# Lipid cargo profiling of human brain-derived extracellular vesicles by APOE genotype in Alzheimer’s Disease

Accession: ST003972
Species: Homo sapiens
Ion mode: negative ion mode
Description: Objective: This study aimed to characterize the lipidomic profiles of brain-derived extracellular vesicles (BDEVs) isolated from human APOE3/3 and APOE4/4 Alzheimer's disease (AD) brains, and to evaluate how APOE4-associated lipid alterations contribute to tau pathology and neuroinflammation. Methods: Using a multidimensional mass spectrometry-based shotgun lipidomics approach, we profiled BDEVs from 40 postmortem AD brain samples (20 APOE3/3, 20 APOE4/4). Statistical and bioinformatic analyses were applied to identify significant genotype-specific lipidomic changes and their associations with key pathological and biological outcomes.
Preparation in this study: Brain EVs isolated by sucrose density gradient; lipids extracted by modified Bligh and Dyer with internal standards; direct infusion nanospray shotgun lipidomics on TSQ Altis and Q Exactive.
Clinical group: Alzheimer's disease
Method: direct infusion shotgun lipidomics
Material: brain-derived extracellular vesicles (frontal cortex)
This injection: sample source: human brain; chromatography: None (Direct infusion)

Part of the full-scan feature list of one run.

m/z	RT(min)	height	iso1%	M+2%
838.563	2.90	5.4e5	43	26
916.658	2.90	4.9e5	65	16
814.563	2.90	3.9e5	51	-
892.621	2.90	3.4e5	58	14
808.552	2.90	3.4e5	52	28
758.536	2.90	3.4e5	38	-
701.514	2.90	3.4e5	49	-
797.550	2.90	3.2e5	-	-
773.536	2.90	3.1e5	63	43
747.520	2.90	2.8e5	-	-
932.653	2.90	2.7e5	52	-
812.547	2.90	2.6e5	-	-
800.547	2.90	2.6e5	60	-
883.537	2.90	2.5e5	57	-
766.573	2.90	2.5e5	-	-
802.563	2.90	2.4e5	42	-
785.555	2.90	2.4e5	-	-
920.653	2.90	2.3e5	65	-
837.551	2.90	2.2e5	-	-
698.288	2.90	2.1e5	-	-
848.641	2.90	2.0e5	-	-
811.534	2.90	1.9e5	-	-
792.534	2.90	1.8e5	56	-
861.552	2.90	1.8e5	-	-
972.837	2.90	1.8e5	22	-
629.549	2.90	1.8e5	-	-
836.582	2.90	1.7e5	-	-
786.569	2.90	1.7e5	54	-
679.509	2.90	1.6e5	48	-
878.606	2.90	1.6e5	52	-
673.483	2.90	1.5e5	44	-
941.808	2.90	1.5e5	54	-
852.578	2.90	1.5e5	-	-
864.573	2.90	1.5e5	-	-
876.627	2.90	1.5e5	51	-
761.519	2.90	1.4e5	-	-
699.499	2.90	1.3e5	-	-
724.488	2.90	1.3e5	95	-
842.595	2.90	1.3e5	-	-
775.938	2.90	1.3e5	-	-
812.583	2.90	1.2e5	-	-
876.672	2.90	1.2e5	-	-
600.497	2.90	1.1e5	-	-
874.656	2.90	1.1e5	-	-
820.515	2.90	1.1e5	62	-
802.526	2.90	1.1e5	45	-
793.602	2.90	1.1e5	-	-
973.787	2.90	1.1e5	63	30
848.546	2.90	4.3e5	62	21
769.537	2.90	3.7e5	-	-
857.521	2.90	2.9e5	50	19
766.518	2.90	2.2e5	-	-
846.552	2.90	2.0e5	-	-
918.637	2.90	2.0e5	47	-
849.645	2.90	1.8e5	-	-
726.503	2.90	1.8e5	-	-
909.552	2.90	1.4e5	55	26
742.542	2.90	1.4e5	-	-
858.662	2.90	1.4e5	-	-
806.549	2.90	1.3e5	51	-
675.272	2.90	1.0e5	-	-
933.538	2.91	1.0e5	-	-
790.539	2.93	1.3e5	-	-
709.946	3.18	1.3e5	-	-
802.526	3.19	9.9e4	55	-
609.951	3.21	2.4e5	-	-
788.547	3.22	5.8e6	47	11
671.269	3.22	4.0e6	37	-
885.552	3.22	2.2e6	-	-
888.626	3.22	2.1e6	55	26
834.531	3.22	1.9e6	72	-
786.532	3.22	1.3e6	-	-
906.637	3.22	9.0e5	54	15
904.621	3.22	7.4e5	52	-
765.570	3.22	6.9e5	-	-
601.518	3.22	6.9e5	-	-
902.642	3.22	6.1e5	-	-
816.579	3.22	5.7e5	47	13
916.658	3.22	5.6e5	-	-
602.511	3.22	5.4e5	42	-
674.269	3.22	5.2e5	-	-
838.563	3.22	5.0e5	-	-
848.546	3.22	3.9e5	-	-
598.499	3.22	3.9e5	-	-
810.531	3.22	3.8e5	49	-
797.550	3.22	3.2e5	-	-
847.648	3.22	3.1e5	-	-
747.520	3.22	2.9e5	39	-
845.649	3.22	2.8e5	-	-
857.521	3.22	2.8e5	46	15
760.515	3.22	2.8e5	48	-
920.653	3.22	2.8e5	51	-
785.555	3.22	2.7e5	-	-
572.483	3.22	2.6e5	-	-
883.537	3.22	2.4e5	-	-
866.594	3.22	2.3e5	-	-
802.563	3.22	2.3e5	54	-
698.288	3.22	2.2e5	36	-
592.950	3.22	2.0e5	-	-
893.624	3.22	1.9e5	-	-
659.949	3.22	1.7e5	-	-
742.942	3.22	1.7e5	-	-
700.530	3.22	1.7e5	-	-
786.569	3.22	1.7e5	-	-
702.518	3.22	1.5e5	-	-
759.540	3.22	1.5e5	-	-
864.573	3.22	1.5e5	-	-
825.551	3.22	1.4e5	-	-
858.662	3.22	1.4e5	-	-
864.653	3.22	1.4e5	-	-
822.531	3.22	1.4e5	-	-
657.525	3.22	1.3e5	-	-
852.578	3.22	1.3e5	-	-
742.541	3.22	1.3e5	-	-
801.550	3.22	1.3e5	-	-
693.473	3.22	1.2e5	-	-
931.522	3.22	1.2e5	-	-
833.555	3.22	1.2e5	-	-
725.940	3.22	1.2e5	-	-
747.500	3.22	1.2e5	-	-
724.990	3.22	1.2e5	-	-
919.641	3.22	1.1e5	-	-
740.502	3.22	1.1e5	34	-
675.943	3.22	1.1e5	-	-
600.497	3.22	1.1e5	51	-
778.579	3.22	1.1e5	-	-
876.672	3.22	1.0e5	-	-
862.638	3.22	1.0e5	76	-
728.563	3.22	9.8e4	53	-
810.567	3.22	9.7e4	-	-
774.532	3.23	2.0e5	-	-
600.514	3.30	2.0e6	-	-
886.556	3.30	1.5e6	28	-
795.553	3.30	1.4e6	-	-
682.593	3.30	7.3e5	-	-
836.541	3.30	6.7e5	40	-
862.657	3.30	6.3e5	56	-
628.546	3.30	5.5e5	40	30
860.641	3.30	5.4e5	54	-
769.537	3.30	5.1e5	-	-
822.581	3.30	4.6e5	50	35
766.574	3.30	3.9e5	-	-
824.547	3.30	3.8e5	-	-
917.661	3.30	3.8e5	-	-
932.653	3.30	3.8e5	-	-
766.518	3.30	2.8e5	57	35
767.567	3.30	2.7e5	-	-
846.552	3.30	2.7e5	57	-
848.641	3.30	2.5e5	-	-
642.948	3.30	2.4e5	-	-
878.606	3.30	2.1e5	-	-
692.945	3.30	2.0e5	-	-
762.568	3.30	1.8e5	38	31
775.552	3.30	1.8e5	-	-
884.541	3.30	1.8e5	-	-
793.602	3.30	1.8e5	-	-
888.671	3.30	1.8e5	-	-
908.644	3.30	1.8e5	-	-
876.627	3.30	1.7e5	-	-
806.549	3.30	1.7e5	46	-
821.569	3.30	1.7e5	-	-
812.583	3.30	1.5e5	-	-
867.598	3.30	1.3e5	35	-
872.678	3.30	1.3e5	-	-
699.292	3.30	1.3e5	-	-
910.556	3.30	1.2e5	-	-
862.610	3.30	1.2e5	-	-
713.495	3.30	1.2e5	-	-
749.535	3.30	1.1e5	-	-
833.521	3.30	1.1e5	-	-
738.504	3.30	1.1e5	73	-
958.924	3.30	1.1e5	-	-
914.642	3.30	1.0e5	43	-
974.834	3.30	1.0e5	-	-
892.648	3.30	1.0e5	-	-
925.928	3.30	1.0e5	-	-
859.665	3.30	1.0e5	-	-
875.932	3.30	1.0e5	-	-
796.545	3.31	8.5e5	-	-
863.568	3.31	3.0e5	-	-
586.498	3.31	2.6e5	-	-
832.552	3.31	2.5e5	-	-
918.637	3.31	2.3e5	61	-
750.547	3.31	2.2e5	51	-
861.552	3.31	1.9e5	63	-
766.541	3.31	1.8e5	-	-
941.808	3.31	1.7e5	-	-
684.589	3.31	1.7e5	-	-
727.550	3.31	1.6e5	-	-
905.661	3.31	1.5e5	-	-
846.641	3.31	1.5e5	-	-
778.578	3.31	1.3e5	58	-
846.662	3.31	1.2e5	-	-
675.272	3.31	1.2e5	-	-
659.552	3.31	1.1e5	-	-
656.577	3.31	1.1e5	46	-
573.486	3.31	1.1e5	-	-
973.787	3.31	1.1e5	-	-
791.544	3.31	1.1e5	-	-
758.536	3.31	3.7e5	-	-
